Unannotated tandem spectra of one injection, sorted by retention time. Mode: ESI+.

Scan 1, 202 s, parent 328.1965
{"msms": [[89.059, 0.20], [117.054, 1.00], [133.085, 0.22], [161.080, 0.09], [177.112, 0.07], [311.169, 0.08]]}

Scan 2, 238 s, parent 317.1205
{"msms": [[317.121, 1.00], [317.154, 0.14]]}

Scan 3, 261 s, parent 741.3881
{"msms": [[184.073, 0.01], [741.385, 1.00]]}

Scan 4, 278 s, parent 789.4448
{"msms": [[789.442, 1.00], [789.566, 0.04], [789.624, 0.03]]}

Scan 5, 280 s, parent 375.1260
{"msms": [[375.126, 1.00], [375.163, 0.43]]}

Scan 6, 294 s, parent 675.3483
{"msms": [[69.059, 0.01], [70.950, 0.01], [71.920, 0.01], [105.093, 0.01], [176.107, 0.20], [177.114, 0.01], [183.929, 0.01], [184.072, 0.02], [206.117, 0.02], [234.111, 0.03], [245.126, 0.02], [318.060, 0.01], [342.181, 0.01], [352.152, 0.01], [385.979, 0.01], [418.289, 0.01], [495.163, 0.01], [509.181, 0.02], [601.345, 0.23], [602.342, 0.03], [622.112, 0.01], [675.347, 1.00]]}

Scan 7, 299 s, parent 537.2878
{"msms": [[107.085, 0.01], [127.123, 0.01], [147.080, 0.01], [156.101, 0.01], [164.106, 0.01], [166.932, 0.01], [184.072, 0.01], [192.839, 0.01], [197.095, 0.01], [197.939, 0.01], [217.123, 0.01], [253.115, 0.01], [301.110, 0.01], [450.702, 0.01], [459.365, 0.01], [493.159, 0.01], [505.172, 0.01], [510.216, 0.01], [519.303, 0.01], [537.288, 1.00]]}

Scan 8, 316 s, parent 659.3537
{"msms": [[176.106, 0.22], [206.116, 0.03], [234.111, 0.04], [585.351, 0.22], [659.353, 1.00]]}

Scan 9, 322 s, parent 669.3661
{"msms": [[58.910, 0.04], [66.019, 0.04], [103.847, 0.04], [125.058, 0.05], [167.032, 0.04], [184.073, 0.08], [185.028, 0.04], [187.112, 0.04], [198.817, 0.04], [217.858, 0.05], [241.118, 0.08], [297.799, 0.05], [395.386, 0.04], [491.296, 0.05], [616.371, 0.05], [661.593, 0.04], [669.360, 1.00]]}

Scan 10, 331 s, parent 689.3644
{"msms": [[176.106, 0.46], [177.111, 0.05], [206.117, 0.06], [234.111, 0.05], [601.346, 0.35], [602.349, 0.15], [603.353, 0.02], [689.362, 1.00]]}

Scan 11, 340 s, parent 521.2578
{"msms": [[95.048, 0.02], [107.085, 0.03], [115.038, 0.02], [135.080, 0.02], [151.075, 0.03], [159.079, 0.02], [161.096, 0.03], [169.085, 0.03], [181.086, 0.02], [184.072, 0.02], [245.079, 0.02], [255.101, 0.03], [313.139, 0.03], [327.200, 0.02], [429.152, 0.03], [459.199, 0.02], [461.184, 0.03], [471.177, 0.03], [477.164, 0.03], [489.174, 0.06], [503.180, 0.04], [521.251, 1.00]]}

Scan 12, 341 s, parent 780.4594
{"msms": [[59.049, 0.04], [66.089, 0.05], [87.043, 0.04], [89.059, 0.08], [99.043, 0.04], [111.121, 0.04], [114.076, 0.04], [115.038, 0.06], [117.054, 1.00], [119.930, 0.06], [133.084, 0.11], [139.061, 0.04], [151.955, 0.04], [161.079, 0.13], [184.072, 0.12], [233.821, 0.04], [234.802, 0.04], [308.311, 0.04], [430.755, 0.04], [536.594, 0.04], [599.031, 0.04], [721.124, 0.04]]}

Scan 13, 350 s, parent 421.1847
{"msms": [[117.055, 0.04], [283.132, 0.06], [297.148, 0.05], [315.124, 0.05], [315.160, 0.06], [325.142, 0.06], [329.139, 0.05], [343.154, 0.09], [346.852, 0.06], [347.147, 0.04], [357.171, 0.05], [359.183, 0.05], [361.128, 0.06], [361.166, 0.06], [371.148, 0.05], [377.154, 0.06], [388.168, 0.05], [388.863, 0.10], [389.120, 0.07], [389.161, 0.13], [403.174, 0.13], [421.187, 1.00]]}

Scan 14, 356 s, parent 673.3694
{"msms": [[55.064, 0.01], [69.019, 0.02], [82.043, 0.02], [91.097, 0.02], [92.089, 0.02], [124.075, 0.02], [156.101, 0.06], [176.106, 0.33], [184.072, 0.03], [188.104, 0.02], [206.117, 0.06], [234.112, 0.06], [296.115, 0.02], [313.711, 0.02], [330.376, 0.02], [375.195, 0.02], [387.446, 0.02], [585.350, 0.36], [673.368, 1.00]]}

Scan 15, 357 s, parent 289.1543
{"msms": [[97.064, 0.11], [108.044, 0.06], [122.060, 0.19], [138.091, 0.42], [138.127, 0.26], [140.106, 0.16], [150.054, 0.51], [152.070, 0.09], [160.075, 0.04], [164.070, 0.28], [202.086, 0.04], [202.122, 0.04], [230.116, 0.12], [244.096, 0.03], [244.132, 0.10], [261.104, 0.03], [261.161, 0.05], [266.015, 0.05], [272.127, 0.29], [279.022, 0.04], [280.026, 0.03], [289.157, 1.00]]}

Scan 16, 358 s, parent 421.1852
{"msms": [[145.133, 0.06], [227.105, 0.05], [269.153, 0.05], [283.097, 0.05], [287.126, 0.05], [297.146, 0.06], [311.163, 0.05], [315.125, 0.05], [315.154, 0.05], [325.142, 0.07], [329.137, 0.07], [343.153, 0.12], [347.150, 0.05], [357.174, 0.07], [361.164, 0.09], [375.179, 0.07], [377.156, 0.06], [385.161, 0.05], [389.119, 0.10], [389.160, 0.10], [403.170, 0.12], [421.188, 1.00]]}

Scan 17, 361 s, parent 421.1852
{"msms": [[283.131, 0.06], [287.127, 0.06], [297.150, 0.06], [301.142, 0.06], [311.126, 0.07], [315.121, 0.06], [315.158, 0.08], [325.141, 0.08], [329.137, 0.10], [329.173, 0.05], [343.153, 0.12], [357.173, 0.06], [359.183, 0.05], [361.168, 0.06], [371.147, 0.07], [375.179, 0.06], [377.155, 0.09], [389.117, 0.08], [389.160, 0.10], [403.128, 0.06], [403.174, 0.12], [421.188, 1.00]]}

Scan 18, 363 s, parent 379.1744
{"msms": [[69.069, 0.11], [111.116, 0.15], [119.016, 0.11], [241.121, 0.07], [259.095, 0.07], [259.132, 0.08], [273.109, 0.08], [273.147, 0.10], [283.132, 0.07], [287.128, 0.08], [301.143, 0.13], [315.159, 0.10], [319.120, 0.07], [319.155, 0.11], [329.140, 0.07], [333.172, 0.08], [335.145, 0.06], [343.153, 0.08], [347.108, 0.12], [347.150, 0.11], [361.164, 0.17], [379.171, 1.00]]}

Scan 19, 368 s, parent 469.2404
{"msms": [[95.084, 0.52], [135.079, 0.54], [137.095, 0.51], [149.059, 0.50], [149.095, 0.82], [153.089, 0.49], [165.090, 0.50], [175.074, 0.70], [179.069, 0.49], [184.073, 0.55], [187.110, 0.51], [189.091, 0.50], [201.089, 0.49], [215.106, 0.51], [233.079, 0.52], [267.099, 0.52], [331.116, 0.58], [349.175, 0.60], [395.147, 0.52], [423.210, 0.69], [437.129, 1.00], [451.197, 0.71]]}

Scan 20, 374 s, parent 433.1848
{"msms": [[128.106, 0.03], [159.148, 0.06], [241.121, 0.03], [253.121, 0.04], [267.136, 0.04], [295.132, 0.04], [309.147, 0.04], [313.142, 0.05], [323.125, 0.04], [327.157, 0.06], [337.141, 0.04], [341.137, 0.06], [355.153, 0.07], [355.187, 0.04], [369.206, 0.04], [373.163, 0.06], [383.145, 0.04], [387.178, 0.06], [397.198, 0.04], [401.162, 0.08], [415.174, 0.08], [433.186, 1.00]]}

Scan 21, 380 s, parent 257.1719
{"msms": [[169.101, 0.01], [183.117, 0.01], [187.112, 0.01], [197.060, 0.01], [197.095, 0.01], [197.131, 0.01], [201.091, 0.01], [211.111, 0.01], [211.147, 0.01], [214.041, 0.01], [215.106, 0.01], [215.142, 0.01], [229.083, 0.01], [229.119, 0.01], [229.155, 0.01], [238.040, 0.01], [239.106, 0.01], [239.141, 0.01], [242.037, 0.01], [257.171, 1.00]]}

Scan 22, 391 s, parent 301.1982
{"msms": [[199.111, 0.01], [213.090, 0.02], [213.127, 0.02], [223.111, 0.01], [227.106, 0.02], [227.141, 0.01], [241.084, 0.03], [241.121, 0.04], [241.158, 0.02], [255.099, 0.01], [255.137, 0.03], [255.173, 0.02], [259.130, 0.02], [269.115, 0.02], [269.151, 0.01], [273.111, 0.01], [273.144, 0.02], [283.132, 0.03], [283.168, 0.04], [286.131, 0.02], [290.015, 0.01], [301.199, 1.00]]}

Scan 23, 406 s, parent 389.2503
{"msms": [[269.153, 0.01], [283.168, 0.01], [311.128, 0.01], [311.164, 0.01], [315.159, 0.01], [329.138, 0.01], [329.174, 0.01], [343.190, 0.01], [345.170, 0.01], [353.174, 0.01], [357.131, 0.01], [357.169, 0.01], [371.184, 0.01], [389.249, 1.00]]}

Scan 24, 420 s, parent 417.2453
{"msms": [[357.170, 0.01], [417.246, 1.00]]}

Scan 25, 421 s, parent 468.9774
{"msms": [[169.013, 0.06], [174.067, 0.13], [175.075, 0.05], [176.078, 0.01], [186.016, 0.02], [300.972, 0.01], [324.062, 0.01], [326.951, 0.01], [342.072, 0.01], [468.977, 1.00]]}

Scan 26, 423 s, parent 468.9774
{"msms": [[169.013, 0.06], [174.067, 0.12], [175.075, 0.05], [186.015, 0.02], [300.971, 0.01], [324.061, 0.01], [326.950, 0.01], [342.072, 0.01], [468.976, 1.00]]}

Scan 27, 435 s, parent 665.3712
{"msms": [[52.047, 0.03], [57.951, 0.03], [93.050, 0.03], [96.861, 0.03], [109.100, 0.03], [125.972, 0.03], [127.075, 0.03], [133.100, 0.03], [135.079, 0.03], [184.073, 0.06], [205.086, 0.03], [219.135, 0.03], [241.156, 0.03], [260.884, 0.03], [261.108, 0.03], [306.118, 0.03], [326.312, 0.05], [367.968, 0.03], [439.157, 0.03], [555.179, 0.05], [601.248, 0.04], [665.372, 1.00]]}

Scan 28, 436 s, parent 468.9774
{"msms": [[107.085, 0.01], [147.080, 0.01], [169.012, 0.05], [174.067, 0.11], [175.075, 0.04], [179.106, 0.01], [186.015, 0.02], [187.077, 0.01], [229.157, 0.01], [261.184, 0.01], [300.971, 0.01], [326.950, 0.01], [327.049, 0.01], [342.072, 0.01], [468.976, 1.00]]}

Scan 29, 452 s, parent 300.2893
{"msms": [[115.075, 0.10], [300.289, 1.00]]}

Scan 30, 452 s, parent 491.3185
{"msms": [[107.085, 0.01], [119.084, 0.01], [121.064, 0.01], [123.116, 0.01], [133.100, 0.01], [135.079, 0.02], [137.095, 0.01], [145.099, 0.01], [149.095, 0.01], [167.069, 0.01], [177.090, 0.01], [179.105, 0.01], [193.084, 0.01], [215.141, 0.01], [292.142, 0.02], [335.162, 0.01], [357.167, 0.01], [371.185, 0.01], [415.209, 0.01], [431.199, 0.01], [459.203, 0.03], [491.320, 1.00]]}

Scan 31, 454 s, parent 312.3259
{"msms": [[311.085, 0.08], [311.999, 0.12], [312.088, 0.06], [312.325, 1.00]]}

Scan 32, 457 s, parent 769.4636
{"msms": [[72.083, 0.01], [184.072, 0.04], [195.211, 0.01], [200.130, 0.01], [200.237, 0.03], [265.847, 0.02], [299.055, 0.01], [330.232, 0.01], [408.275, 0.01], [673.413, 0.04], [691.428, 0.09], [692.435, 0.06], [709.440, 0.41], [710.443, 0.22], [727.448, 0.02], [734.406, 0.01], [751.454, 0.05], [752.439, 0.03], [769.461, 1.00]]}

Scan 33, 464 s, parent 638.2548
{"msms": [[104.106, 0.03], [184.073, 0.35], [236.149, 0.05], [492.330, 0.25], [510.340, 1.00]]}

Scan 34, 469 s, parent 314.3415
{"msms": [[313.101, 0.01], [313.329, 0.01], [314.307, 0.16], [314.340, 1.00]]}

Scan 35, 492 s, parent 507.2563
{"msms": [[104.106, 1.00], [132.101, 0.34], [185.041, 0.11], [345.202, 0.14]]}

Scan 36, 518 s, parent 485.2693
{"msms": [[139.015, 0.19], [201.035, 0.04], [213.052, 0.08], [285.241, 1.00], [405.238, 0.05], [449.307, 0.04], [485.269, 0.54]]}

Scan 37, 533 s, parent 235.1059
{"msms": [[111.053, 0.22], [151.039, 0.54], [152.042, 0.03], [235.106, 1.00]]}

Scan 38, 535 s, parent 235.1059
{"msms": [[111.053, 0.17], [151.039, 0.46], [235.106, 1.00]]}

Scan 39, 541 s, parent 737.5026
{"msms": [[72.081, 0.01], [184.073, 0.03], [574.371, 0.02], [610.346, 0.01], [645.948, 0.01], [737.500, 1.00]]}

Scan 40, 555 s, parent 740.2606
{"msms": [[132.102, 0.06], [190.107, 0.04], [400.232, 0.07], [440.263, 0.05], [480.294, 0.05], [574.372, 1.00], [575.375, 0.48], [576.383, 0.53], [577.388, 0.17], [578.395, 0.08], [612.349, 0.07], [740.258, 0.04]]}

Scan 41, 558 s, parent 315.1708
{"msms": [[114.961, 0.03], [153.102, 0.03], [154.108, 0.37], [155.112, 0.02], [170.085, 0.71], [171.089, 0.04], [181.086, 0.02], [186.165, 0.03], [315.171, 1.00]]}

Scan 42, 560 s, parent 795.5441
{"msms": [[184.073, 0.01], [795.542, 1.00]]}

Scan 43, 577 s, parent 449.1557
{"msms": [[69.070, 0.04], [81.070, 0.04], [95.085, 0.05], [97.101, 0.04], [109.101, 0.04], [123.080, 0.03], [123.117, 0.05], [133.101, 0.04], [136.999, 0.04], [149.096, 0.05], [155.010, 0.08], [185.132, 0.04], [211.036, 0.04], [313.272, 0.04], [365.085, 0.04], [383.097, 0.10], [403.122, 0.28], [408.126, 0.11], [421.133, 1.00], [426.138, 0.91], [431.253, 0.04], [444.149, 0.62]]}

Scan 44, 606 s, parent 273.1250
{"msms": [[71.085, 0.05], [203.046, 1.00], [273.125, 0.25]]}

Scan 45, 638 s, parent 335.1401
{"msms": [[265.061, 1.00], [335.139, 0.13]]}

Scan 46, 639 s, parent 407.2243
{"msms": [[71.084, 0.08], [95.084, 0.03], [237.125, 0.05], [239.142, 0.04], [247.146, 0.04], [251.141, 0.03], [263.144, 0.05], [265.062, 0.19], [265.158, 0.06], [266.065, 0.55], [267.067, 0.52], [267.137, 0.07], [281.153, 0.05], [305.190, 0.04], [335.138, 0.07], [336.143, 0.49], [337.146, 1.00], [375.288, 0.04], [389.283, 0.15], [407.220, 0.83]]}

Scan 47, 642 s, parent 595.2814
{"msms": [[93.010, 0.05], [108.885, 0.03], [155.063, 0.04], [175.148, 0.04], [184.807, 0.04], [250.018, 0.04], [253.191, 0.03], [270.763, 0.04], [296.135, 0.04], [332.959, 0.03], [401.094, 0.03], [402.457, 0.03], [462.231, 0.05], [523.295, 0.07], [533.251, 0.06], [534.254, 0.12], [535.258, 0.95], [549.320, 0.04], [551.298, 0.87], [563.247, 0.07], [567.326, 0.06], [577.315, 1.00]]}

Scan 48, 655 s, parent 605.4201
{"msms": [[459.217, 0.05], [499.210, 0.03], [545.253, 1.00], [546.256, 0.39], [573.247, 0.23], [574.251, 0.09], [605.416, 0.06]]}

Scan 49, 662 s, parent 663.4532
{"msms": [[57.967, 0.06], [58.002, 0.05], [63.941, 0.06], [80.036, 0.07], [83.986, 0.07], [164.964, 0.07], [228.004, 0.06], [244.290, 0.06], [282.722, 0.06], [296.950, 0.07], [297.059, 0.07], [302.023, 0.06], [302.894, 0.08], [366.744, 0.06], [495.259, 0.24], [499.842, 0.07], [526.835, 0.06], [548.870, 0.06], [589.237, 0.14], [601.379, 0.07], [663.460, 1.00]]}

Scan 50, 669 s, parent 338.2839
{"msms": [[337.065, 0.01], [338.072, 0.06], [338.283, 1.00]]}

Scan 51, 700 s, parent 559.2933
{"msms": [[559.292, 1.00]]}

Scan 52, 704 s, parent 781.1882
{"msms": [[105.868, 0.06], [114.846, 0.06], [224.019, 0.05], [282.346, 0.06], [298.750, 0.05], [397.115, 0.06], [409.976, 0.06], [444.481, 0.07], [467.204, 0.08], [495.714, 0.05], [511.283, 0.06], [602.115, 0.05], [648.604, 0.05], [781.184, 1.00]]}

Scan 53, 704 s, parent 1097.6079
{"msms": [[559.292, 0.58], [560.295, 1.00], [561.299, 0.58]]}

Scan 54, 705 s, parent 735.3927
{"msms": [[67.942, 0.01], [69.975, 0.01], [82.966, 0.01], [93.070, 0.01], [114.081, 0.01], [147.923, 0.01], [207.862, 0.01], [251.086, 0.01], [252.865, 0.01], [256.780, 0.01], [283.262, 0.03], [311.293, 0.02], [314.312, 0.01], [515.098, 0.01], [558.480, 0.02], [559.485, 0.02], [574.463, 0.01], [615.436, 0.03], [735.388, 1.00]]}

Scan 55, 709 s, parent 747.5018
{"msms": [[104.106, 0.06], [385.177, 1.00], [403.184, 0.03], [469.275, 0.18], [493.275, 0.13], [495.290, 0.06], [519.291, 0.09], [747.491, 0.24]]}

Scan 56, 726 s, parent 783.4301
{"msms": [[270.985, 0.11], [273.179, 0.07], [329.026, 0.05], [555.219, 1.00], [556.222, 0.18], [783.426, 0.43]]}

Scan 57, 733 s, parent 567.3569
{"msms": [[567.355, 1.00]]}

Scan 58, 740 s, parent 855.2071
{"msms": [[123.863, 0.05], [127.097, 0.06], [249.003, 0.09], [270.774, 0.05], [273.264, 0.06], [297.181, 0.40], [300.056, 0.06], [325.213, 0.08], [333.241, 0.29], [345.201, 0.14], [353.207, 0.15], [355.225, 0.28], [371.218, 0.70], [373.232, 0.19], [393.862, 0.05], [399.248, 0.12], [476.961, 0.05], [499.264, 0.05], [531.346, 0.05], [628.371, 0.05], [629.415, 1.00], [855.204, 0.39]]}

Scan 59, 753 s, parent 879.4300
{"msms": [[270.985, 0.20], [288.995, 0.04], [321.178, 0.20], [329.026, 0.11], [603.218, 1.00], [603.300, 0.03], [604.221, 0.10], [879.424, 0.31]]}

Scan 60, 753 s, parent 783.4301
{"msms": [[270.985, 0.10], [273.179, 0.11], [329.027, 0.06], [555.219, 1.00], [783.426, 0.43]]}

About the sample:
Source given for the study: environmental samples
Mass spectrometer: LTQ Orbitrap Elite
Sample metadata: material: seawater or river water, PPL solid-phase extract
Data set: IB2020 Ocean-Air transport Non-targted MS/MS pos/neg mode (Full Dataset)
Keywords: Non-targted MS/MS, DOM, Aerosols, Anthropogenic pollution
